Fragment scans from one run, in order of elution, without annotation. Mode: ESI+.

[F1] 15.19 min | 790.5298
- 95.0837 (4)
- 109.0986 (7)
- 121.0967 (3)
- 135.1107 (3)
- 184.0668 (11)
- 247.2341 (4)
- 265.2424 (10)
- 267.2572 (10)
- 339.2766 (11)
- 341.2925 (8)
- 352.2710 (13)
- 354.2849 (4)
- 603.5093 (6)
- 604.5130 (3)
- 605.5283 (100)
- 606.5313 (46)
- 607.5344 (12)

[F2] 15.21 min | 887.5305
- 119.0778 (8)
- 121.0982 (12)
- 122.0592 (8)
- 139.1459 (8)
- 184.0690 (31)
- 189.1454 (8)
- 191.1132 (8)
- 204.1698 (9)
- 235.0962 (9)
- 245.2208 (11)
- 283.0079 (71)
- 284.0076 (17)
- 339.2813 (9)
- 341.2940 (48)
- 342.3030 (11)
- 605.5294 (36)
- 625.4933 (13)
- 627.5112 (100)
- 627.6172 (8)
- 628.5094 (31)
- 629.5197 (33)
- 630.5278 (14)

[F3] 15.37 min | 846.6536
- 95.0920 (10)
- 107.0846 (9)
- 184.0814 (75)
- 185.0819 (15)
- 186.0798 (13)
- 265.2628 (14)
- 297.9791 (9)
- 321.3356 (12)
- 329.0739 (9)
- 353.3146 (11)
- 390.7463 (9)
- 475.3560 (10)
- 512.2529 (10)
- 605.5698 (28)
- 607.5811 (10)
- 659.6218 (44)
- 660.6204 (22)
- 661.6354 (100)
- 662.6391 (55)
- 663.6349 (13)
- 663.6715 (11)
- 843.5496 (9)

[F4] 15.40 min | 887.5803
- 109.1060 (14)
- 184.0780 (13)
- 201.1259 (9)
- 203.1834 (25)
- 213.1851 (10)
- 245.2337 (12)
- 267.2686 (12)
- 283.0248 (57)
- 287.2448 (11)
- 341.3112 (39)
- 342.3213 (20)
- 395.3318 (10)
- 396.3314 (11)
- 603.5314 (10)
- 605.5615 (23)
- 606.5604 (22)
- 625.5192 (13)
- 627.5506 (100)
- 628.5506 (36)
- 629.5583 (50)
- 631.5890 (11)
- 885.5405 (10)

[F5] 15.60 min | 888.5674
- 109.1008 (19)
- 119.0866 (12)
- 121.1059 (15)
- 175.1436 (18)
- 176.1522 (15)
- 184.0686 (22)
- 258.9735 (12)
- 267.2675 (14)
- 269.2245 (18)
- 271.2403 (12)
- 283.0167 (100)
- 341.3039 (60)
- 342.3105 (16)
- 522.1642 (11)
- 605.5497 (23)
- 606.5670 (20)
- 607.2466 (11)
- 627.5340 (84)
- 628.5417 (41)
- 629.5490 (39)
- 630.5588 (20)
- 631.5552 (12)

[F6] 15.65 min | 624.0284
- 331.9523 (4)
- 351.9579 (3)
- 393.9682 (5)
- 475.9904 (5)
- 477.9901 (10)
- 540.0060 (18)
- 558.0130 (4)
- 622.0283 (100)

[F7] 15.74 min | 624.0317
- 393.9716 (5)
- 455.9875 (3)
- 475.9926 (4)
- 477.9884 (6)
- 540.0043 (15)
- 558.0186 (5)
- 622.0293 (100)
- 624.0361 (4)

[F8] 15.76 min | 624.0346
- 351.9575 (3)
- 393.9686 (4)
- 415.9738 (3)
- 475.9897 (4)
- 477.9870 (8)
- 540.0062 (17)
- 558.0146 (6)
- 622.0286 (100)
- 624.0339 (3)

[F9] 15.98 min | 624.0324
- 475.9914 (4)
- 477.9887 (5)
- 540.0060 (16)
- 558.0152 (3)
- 622.0296 (100)
- 624.0304 (4)

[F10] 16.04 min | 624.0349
- 393.9690 (6)
- 413.9754 (3)
- 415.9753 (3)
- 455.9858 (4)
- 475.9909 (3)
- 477.9884 (7)
- 540.0066 (19)
- 558.0155 (7)
- 622.0292 (100)
- 624.0300 (4)

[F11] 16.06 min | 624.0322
- 393.9682 (5)
- 413.9768 (4)
- 415.9718 (3)
- 455.9877 (4)
- 475.9901 (4)
- 477.9901 (9)
- 540.0045 (16)
- 558.0158 (7)
- 622.0294 (100)
- 624.0373 (4)

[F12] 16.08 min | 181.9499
- 95.9783 (9)
- 97.9688 (100)
- 97.9946 (10)
- 98.8939 (12)
- 98.9745 (12)
- 100.9348 (23)
- 101.9388 (11)
- 109.0701 (14)
- 113.9637 (12)
- 116.9733 (10)
- 118.9436 (24)
- 119.9055 (9)
- 126.8957 (9)
- 128.8287 (10)
- 128.9356 (17)
- 131.9678 (9)
- 141.9561 (11)
- 143.9538 (10)
- 159.9704 (19)
- 163.1214 (11)
- 167.9216 (9)
- 178.9195 (10)

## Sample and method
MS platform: maXis
Method: aqueous extract, maXis
Run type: blank
Study: Human dataset
Accession: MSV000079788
